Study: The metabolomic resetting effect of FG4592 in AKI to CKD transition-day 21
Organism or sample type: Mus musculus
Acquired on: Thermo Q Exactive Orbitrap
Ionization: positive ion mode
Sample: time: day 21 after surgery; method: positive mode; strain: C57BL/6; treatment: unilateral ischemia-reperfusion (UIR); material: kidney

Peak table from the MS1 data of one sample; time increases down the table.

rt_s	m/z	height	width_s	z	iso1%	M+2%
386	204.1	3.7e6	5	1	14	-
386	121.0	7.5e5	8	-	-	-
386	126.1	6.6e5	23	-	-	-
386	129.1	3.7e5	31	-	-	-
386	133.1	2.9e5	13	-	-	-
386	110.5	2.0e5	23	-	-	-
387	194.1	8.5e5	27	-	-	-
387	264.2	6.8e5	6	-	-	-
387	601.3	3.0e5	9	-	-	-
389	260.1	1.3e6	9	-	-	-
389	102.1	9.1e5	11	-	-	-
389	171.1	3.0e5	23	-	-	-
389	164.0	3.0e5	6	-	-	-
389	129.1	2.7e5	8	-	-	-
389	396.1	2.0e5	9	-	-	-
389	100.1	2.0e5	13	-	-	-
390	299.1	3.3e6	5	1	31	-
390	136.1	2.6e6	8	-	-	-
390	221.2	2.2e6	5	1	12	-
390	506.1	8.5e5	6	-	-	-
390	158.1	4.4e5	34	-	-	-
390	167.0	4.4e5	38	-	-	-
390	211.1	2.0e5	8	-	-	-
392	367.1	3.8e6	8	1	18	3
392	128.1	1.0e6	14	-	-	-
392	239.1	7.3e5	6	-	-	-
392	107.1	5.3e5	17	-	-	-
392	199.2	4.6e5	16	-	-	-
392	142.1	4.5e5	15	-	-	-
392	138.1	4.0e5	13	-	-	-
392	192.0	3.2e5	11	-	-	-
392	349.1	3.0e5	6	-	-	-
392	195.1	2.8e5	6	-	-	-
392	314.2	2.3e5	5	-	-	-
392	125.1	2.2e5	22	-	-	-
392	150.1	2.2e5	8	-	-	-
392	330.1	2.0e5	8	-	-	-
393	304.2	3.9e6	6	-	-	-
393	256.8	1.8e6	6	-	-	-
393	144.1	8.7e5	5	-	-	-
393	257.2	8.6e5	5	-	-	-
393	111.1	5.0e5	11	-	-	-
393	187.1	2.9e5	9	-	-	-
393	99.1	2.8e5	38	-	-	-
393	152.1	2.7e5	20	-	-	-
393	349.7	2.1e5	11	-	-	-
395	280.2	3.4e6	5	-	-	-
395	229.2	1.6e6	9	1	13	14
395	261.1	4.1e5	6	-	-	-
395	169.1	2.4e5	8	-	-	-
397	304.2	9.7e5	8	-	-	-
397	128.1	9.4e5	8	-	-	-
397	391.3	7.4e5	69	-	-	-
397	144.1	6.0e5	8	-	-	-
397	208.0	2.7e5	5	-	-	-
397	298.2	2.1e5	6	-	-	-
397	137.1	2.1e5	13	-	-	-
398	146.1	1.5e6	6	-	-	-
398	355.0	6.7e5	5	-	-	-
398	407.2	6.7e5	5	-	-	-
398	247.1	4.7e5	8	-	-	-
398	262.1	4.4e5	6	-	-	-
398	129.1	3.8e5	13	-	-	-
398	318.2	3.7e5	8	-	-	-
398	171.1	3.0e5	18	-	-	-
398	112.1	2.9e5	54	-	-	-
400	190.1	1.4e6	6	-	-	-
400	144.1	8.5e5	20	-	-	-
400	223.1	4.7e5	21	-	-	-
400	223.1	3.5e5	5	-	-	-
400	227.2	3.1e5	5	-	-	-
400	293.2	2.0e5	6	-	-	-
401	172.0	8.6e5	307	-	-	-
401	118.1	8.0e5	6	-	-	-
401	281.2	3.6e5	18	-	-	-
401	152.1	2.5e5	5	-	-	-
401	163.0	2.4e5	46	-	-	-
401	168.1	2.1e5	23	-	-	-
403	83.1	3.4e6	55	-	-	-
403	170.1	2.6e6	6	-	-	-
403	130.1	2.2e6	6	1	9	-
403	254.2	2.0e6	6	1	14	-
403	209.1	1.9e6	7	1	11	-
403	113.0	1.8e6	65	-	-	-
403	231.1	1.7e6	6	-	-	-
403	190.1	1.4e6	6	-	-	-
403	147.1	1.2e6	9	-	-	-
403	116.1	1.2e6	10	-	-	-
403	381.1	1.1e6	6	-	-	-
403	224.1	9.0e5	51	-	-	-
403	194.1	8.5e5	20	-	-	-
403	337.1	8.5e5	4	-	-	-
403	153.0	8.3e5	402	-	-	-
403	227.1	7.8e5	7	-	-	-
403	160.1	7.5e5	4	-	-	-
403	142.1	7.4e5	6	-	-	-
403	199.2	5.8e5	9	-	-	-
403	199.2	5.1e5	15	-	-	-
403	111.1	4.7e5	26	-	-	-
403	178.1	3.0e5	9	-	-	-
